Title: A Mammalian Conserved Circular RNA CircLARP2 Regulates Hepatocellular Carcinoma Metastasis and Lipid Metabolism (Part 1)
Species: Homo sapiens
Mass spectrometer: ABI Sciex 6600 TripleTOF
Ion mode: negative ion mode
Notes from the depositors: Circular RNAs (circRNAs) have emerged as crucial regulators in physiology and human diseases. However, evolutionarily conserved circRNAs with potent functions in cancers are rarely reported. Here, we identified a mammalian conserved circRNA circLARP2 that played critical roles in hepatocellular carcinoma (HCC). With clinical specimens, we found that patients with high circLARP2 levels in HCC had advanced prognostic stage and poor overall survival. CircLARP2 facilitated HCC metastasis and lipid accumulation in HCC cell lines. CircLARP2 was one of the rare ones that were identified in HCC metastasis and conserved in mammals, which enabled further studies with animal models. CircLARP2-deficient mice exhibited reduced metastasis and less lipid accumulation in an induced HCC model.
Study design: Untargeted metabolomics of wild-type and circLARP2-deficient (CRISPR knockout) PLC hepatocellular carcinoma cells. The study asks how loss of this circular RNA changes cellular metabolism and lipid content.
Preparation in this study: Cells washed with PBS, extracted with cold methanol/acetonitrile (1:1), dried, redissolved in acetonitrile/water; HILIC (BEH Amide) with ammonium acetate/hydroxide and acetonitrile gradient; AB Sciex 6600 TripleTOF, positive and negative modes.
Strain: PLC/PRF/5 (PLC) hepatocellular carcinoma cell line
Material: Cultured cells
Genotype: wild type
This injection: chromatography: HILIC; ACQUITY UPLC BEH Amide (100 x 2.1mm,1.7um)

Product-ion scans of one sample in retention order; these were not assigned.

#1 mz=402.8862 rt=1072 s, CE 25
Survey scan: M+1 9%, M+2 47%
m/z	Relative intensity
93.0574	348
142.0456	338
154.9324	925
161.0404	340
170.1100	461
198.9224	1000
224.1654	431
301.9019	604
337.4156	325

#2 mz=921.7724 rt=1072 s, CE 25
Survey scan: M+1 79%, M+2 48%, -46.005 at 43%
m/z	Relative intensity
78.4464	908
78.8337	917
95.5711	762
98.2982	970
275.5167	973
376.1294	1000

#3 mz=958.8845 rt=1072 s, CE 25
m/z	Relative intensity
90.9667	215
215.7969	414
243.2463	215
281.2500	408
283.2654	1000
477.3685	222

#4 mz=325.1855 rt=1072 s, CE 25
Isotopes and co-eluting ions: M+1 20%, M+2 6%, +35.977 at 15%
m/z	Relative intensity
86.0057	28
124.1405	24
136.1015	30
215.1397	40
215.1603	33
294.2168	31
325.1853	1000

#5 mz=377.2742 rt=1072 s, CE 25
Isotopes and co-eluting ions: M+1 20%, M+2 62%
m/z	Relative intensity
104.9536	1000
136.9276	689
216.8744	829
277.1815	718
330.9431	701

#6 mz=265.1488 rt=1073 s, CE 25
m/z	Relative intensity
96.9595	90
112.9849	750
131.9953	48
265.1491	1000

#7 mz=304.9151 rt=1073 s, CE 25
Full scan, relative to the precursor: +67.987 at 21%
m/z	Relative intensity
146.9611	163
174.9559	1000
217.2721	80
236.0780	69

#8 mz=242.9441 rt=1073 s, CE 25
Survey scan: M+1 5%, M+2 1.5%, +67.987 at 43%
m/z	Relative intensity
146.9608	270
174.9559	1000

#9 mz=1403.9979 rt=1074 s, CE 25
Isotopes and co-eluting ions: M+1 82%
m/z	Relative intensity
78.9577	279
152.9954	558
200.2028	327
255.2329	1000
281.2499	425
391.2278	500
584.8705	356
673.4838	418
862.3363	446

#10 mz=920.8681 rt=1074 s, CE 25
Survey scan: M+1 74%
m/z	Relative intensity
94.0071	577
130.9082	584
217.0183	635
386.7643	536
532.2097	586
742.6125	1000

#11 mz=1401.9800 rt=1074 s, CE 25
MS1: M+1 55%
m/z	Relative intensity
127.9388	304
152.9952	470
216.0744	335
253.2186	501
255.2332	445
281.2511	1000
365.2693	362
398.0184	326
704.1322	341

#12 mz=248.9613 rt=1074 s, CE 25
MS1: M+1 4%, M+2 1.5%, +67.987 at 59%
m/z	Relative intensity
112.9849	1000
180.9732	24

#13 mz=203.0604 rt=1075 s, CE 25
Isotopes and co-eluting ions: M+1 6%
m/z	Relative intensity
114.9381	173
115.9201	21
116.9294	28
116.9395	31
118.9659	104
146.9619	23
156.9993	75
158.9282	26
158.9973	57
160.8928	104
161.0130	1000
185.0810	24
203.0602	277

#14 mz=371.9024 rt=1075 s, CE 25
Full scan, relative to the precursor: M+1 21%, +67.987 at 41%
m/z	Relative intensity
85.0992	196
87.9261	219
103.9195	311
125.0403	191
196.8102	210
235.9274	1000

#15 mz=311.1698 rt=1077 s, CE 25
m/z	Relative intensity
146.9608	91
174.9559	1000
242.9442	30
311.1696	799

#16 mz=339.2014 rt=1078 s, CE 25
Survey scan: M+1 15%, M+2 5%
m/z	Relative intensity
83.0910	17
189.0142	20
202.9643	31
216.9966	27
246.7362	25
282.1802	23
339.2011	1000

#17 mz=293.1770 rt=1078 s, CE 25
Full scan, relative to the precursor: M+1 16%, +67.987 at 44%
m/z	Relative intensity
89.0238	545
112.9850	101
156.8948	72
157.0112	638
220.1477	138
221.1554	691
236.1062	1000
293.1792	560

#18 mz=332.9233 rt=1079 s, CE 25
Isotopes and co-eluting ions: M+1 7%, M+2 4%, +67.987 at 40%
m/z	Relative intensity
76.8767	57
112.9849	1000
180.9725	105
186.8860	66
265.1496	122

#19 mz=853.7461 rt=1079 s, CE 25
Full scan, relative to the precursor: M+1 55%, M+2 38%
m/z	Relative intensity
92.8576	778
286.1962	1000
504.9437	927
705.9590	980

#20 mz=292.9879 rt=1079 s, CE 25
m/z	Relative intensity
89.0234	525
157.0113	625
220.1479	110
221.1550	699
236.1060	1000

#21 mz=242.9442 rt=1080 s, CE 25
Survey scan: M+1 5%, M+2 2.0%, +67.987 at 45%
m/z	Relative intensity
146.9607	245
174.9559	1000

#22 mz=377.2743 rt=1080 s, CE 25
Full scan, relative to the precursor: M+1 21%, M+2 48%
m/z	Relative intensity
81.7522	534
90.3316	619
104.9529	1000

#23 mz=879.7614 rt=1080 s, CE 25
m/z	Relative intensity
91.7781	550
123.1823	490
214.7202	1000
301.9441	696
617.0363	562

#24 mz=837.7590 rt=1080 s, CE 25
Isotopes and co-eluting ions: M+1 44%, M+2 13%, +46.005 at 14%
m/z	Relative intensity
158.0426	437
160.1667	425
187.8457	499
214.9022	1000
430.2647	474
616.3341	443
806.9569	429

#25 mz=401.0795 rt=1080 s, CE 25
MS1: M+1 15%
m/z	Relative intensity
84.9105	154
112.9849	1000
135.9440	192
189.9134	198
301.9047	431
313.1011	305
331.1109	677
357.0892	516

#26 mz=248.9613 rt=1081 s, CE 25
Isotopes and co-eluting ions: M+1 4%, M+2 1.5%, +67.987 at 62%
m/z	Relative intensity
112.9849	1000
180.9726	25

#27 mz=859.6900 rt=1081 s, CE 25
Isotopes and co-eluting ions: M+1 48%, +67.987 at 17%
m/z	Relative intensity
130.0858	202
168.0437	238
217.8489	237
452.5533	209
479.7159	224
550.5513	219
575.8718	214
628.0043	207
799.6766	1000
799.8437	195

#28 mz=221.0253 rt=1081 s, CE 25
m/z	Relative intensity
133.0443	170
144.8973	158
153.0175	295
177.0355	1000
178.1340	123
221.0254	981

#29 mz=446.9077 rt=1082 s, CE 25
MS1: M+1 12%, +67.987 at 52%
m/z	Relative intensity
123.9915	135
174.9560	1000
242.9444	465
311.1713	165

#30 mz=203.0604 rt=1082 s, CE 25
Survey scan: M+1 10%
m/z	Relative intensity
113.0603	25
114.9381	167
115.9203	24
116.9394	26
118.9659	99
156.9992	78
158.8945	25
158.9977	47
160.8930	111
161.0130	1000
203.0602	266

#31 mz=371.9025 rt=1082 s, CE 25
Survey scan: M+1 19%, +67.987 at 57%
m/z	Relative intensity
102.9667	125
117.7475	148
156.7695	161
215.2643	288
235.9275	1000

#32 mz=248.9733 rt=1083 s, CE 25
m/z	Relative intensity
112.9849	1000
180.9725	24
248.9740	574

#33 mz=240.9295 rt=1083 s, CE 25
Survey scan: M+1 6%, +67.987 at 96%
m/z	Relative intensity
104.9531	1000
112.9846	87
173.1185	66
216.2208	56

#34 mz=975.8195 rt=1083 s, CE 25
m/z	Relative intensity
75.6981	824
383.0828	838
892.5707	1000

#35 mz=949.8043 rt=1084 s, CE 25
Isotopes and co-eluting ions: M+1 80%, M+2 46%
m/z	Relative intensity
85.1090	914
304.1120	1000
385.1940	970
418.8383	821
858.6725	890

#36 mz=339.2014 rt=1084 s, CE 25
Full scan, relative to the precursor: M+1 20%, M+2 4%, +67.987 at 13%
m/z	Relative intensity
112.9846	29
203.9365	40
301.9531	31
339.2010	1000

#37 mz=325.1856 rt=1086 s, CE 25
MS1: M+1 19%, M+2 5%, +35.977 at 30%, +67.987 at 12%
m/z	Relative intensity
127.1253	12
144.9037	15
189.0085	18
224.8254	13
230.7355	12
264.8234	15
308.2697	13
325.1854	1000

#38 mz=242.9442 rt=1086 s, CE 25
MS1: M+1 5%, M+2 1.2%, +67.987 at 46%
m/z	Relative intensity
146.9608	252
174.9559	1000

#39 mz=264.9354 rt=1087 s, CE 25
m/z	Relative intensity
96.9591	78
112.9850	1000
228.0214	64

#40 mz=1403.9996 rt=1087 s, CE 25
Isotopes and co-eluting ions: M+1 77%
m/z	Relative intensity
78.9582	340
116.0433	488
152.9959	600
207.8039	341
215.0555	618
255.2330	1000
281.2499	470
391.2304	545

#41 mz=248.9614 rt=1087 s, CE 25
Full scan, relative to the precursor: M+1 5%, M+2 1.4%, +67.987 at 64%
m/z	Relative intensity
112.9849	1000
180.9733	22

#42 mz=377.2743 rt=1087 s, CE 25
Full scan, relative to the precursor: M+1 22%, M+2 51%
m/z	Relative intensity
79.7599	468
92.3744	492
104.9530	659
173.3884	575
215.6777	1000
281.1123	577

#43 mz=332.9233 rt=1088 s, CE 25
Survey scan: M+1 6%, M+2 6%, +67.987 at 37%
m/z	Relative intensity
112.9849	1000
140.9099	43
180.9727	73
190.1072	46
210.9396	53
216.1774	94
236.0512	43
265.1494	116

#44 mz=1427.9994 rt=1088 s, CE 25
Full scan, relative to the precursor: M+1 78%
m/z	Relative intensity
78.9583	299
96.0829	234
152.9961	603
246.7224	263
253.2184	506
281.2500	1000
418.7620	301
1015.8271	259
1069.1815	287
1139.7156	277
1145.7299	355

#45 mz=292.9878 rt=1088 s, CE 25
m/z	Relative intensity
89.0234	620
157.0116	715
214.9062	234
220.1469	98
221.1544	727
236.1053	1000

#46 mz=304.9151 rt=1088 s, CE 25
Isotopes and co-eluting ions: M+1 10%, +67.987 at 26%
m/z	Relative intensity
146.9608	130
174.9559	1000
261.1052	50

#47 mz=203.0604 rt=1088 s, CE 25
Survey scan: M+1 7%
m/z	Relative intensity
113.0606	35
114.9380	158
118.9658	89
134.9761	33
156.9989	76
158.9975	58
160.8928	115
161.0129	1000
201.0442	27
203.0604	272

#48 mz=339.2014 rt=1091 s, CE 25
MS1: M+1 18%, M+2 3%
m/z	Relative intensity
95.9818	12
126.9037	17
202.9187	19
202.9641	17
203.9375	26
216.2273	31
226.7955	16
339.2012	1000

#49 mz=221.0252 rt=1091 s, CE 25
m/z	Relative intensity
95.0360	108
133.0447	109
153.0174	238
177.0352	1000
221.0247	947

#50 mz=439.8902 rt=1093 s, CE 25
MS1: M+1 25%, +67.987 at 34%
m/z	Relative intensity
77.8474	184
78.0091	195
99.4832	209
112.9851	237
171.4720	221
235.9260	1000

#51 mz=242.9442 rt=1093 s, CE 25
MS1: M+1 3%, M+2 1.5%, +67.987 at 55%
m/z	Relative intensity
146.9608	242
174.9559	1000

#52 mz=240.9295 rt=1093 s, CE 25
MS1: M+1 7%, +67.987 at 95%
m/z	Relative intensity
104.9531	1000
112.9847	83
164.1765	38
173.1175	82
182.1919	48

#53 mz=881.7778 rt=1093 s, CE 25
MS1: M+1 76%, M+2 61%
m/z	Relative intensity
113.3419	687
119.4252	685
173.5358	678
198.1820	716
217.8788	1000

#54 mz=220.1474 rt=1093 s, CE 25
m/z	Relative intensity
84.9899	89
85.9920	46
129.8670	133
129.8948	47
160.8417	99
161.8573	112
177.0355	118
217.8560	47
220.1473	1000

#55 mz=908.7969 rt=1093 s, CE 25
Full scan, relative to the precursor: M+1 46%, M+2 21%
m/z	Relative intensity
173.1304	865
188.0456	861
292.8830	901
331.1766	794
425.0368	1000

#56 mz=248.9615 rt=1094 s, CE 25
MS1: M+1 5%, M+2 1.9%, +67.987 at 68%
m/z	Relative intensity
112.9850	1000
180.9728	20

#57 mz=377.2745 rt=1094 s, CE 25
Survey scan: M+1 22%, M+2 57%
m/z	Relative intensity
94.0852	466
104.9533	1000
112.0541	364
112.9848	475
159.7980	396
183.9572	574
264.8819	385
269.0337	434
282.2272	378
321.9858	610

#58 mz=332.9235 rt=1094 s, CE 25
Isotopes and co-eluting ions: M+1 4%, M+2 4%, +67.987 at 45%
m/z	Relative intensity
86.8931	33
112.9849	1000
116.0902	35
180.9733	114
223.9271	40
265.1487	262
299.9430	43
301.9481	45

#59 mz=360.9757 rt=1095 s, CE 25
m/z	Relative intensity
89.0232	365
139.9250	156
157.0117	1000
221.1551	421
236.1060	949
274.7698	147
293.1780	824
302.9637	127

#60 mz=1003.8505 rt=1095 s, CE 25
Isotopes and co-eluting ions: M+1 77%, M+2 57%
m/z	Relative intensity
85.8738	943
236.7352	885
483.3948	1000
561.9400	895
598.2440	870
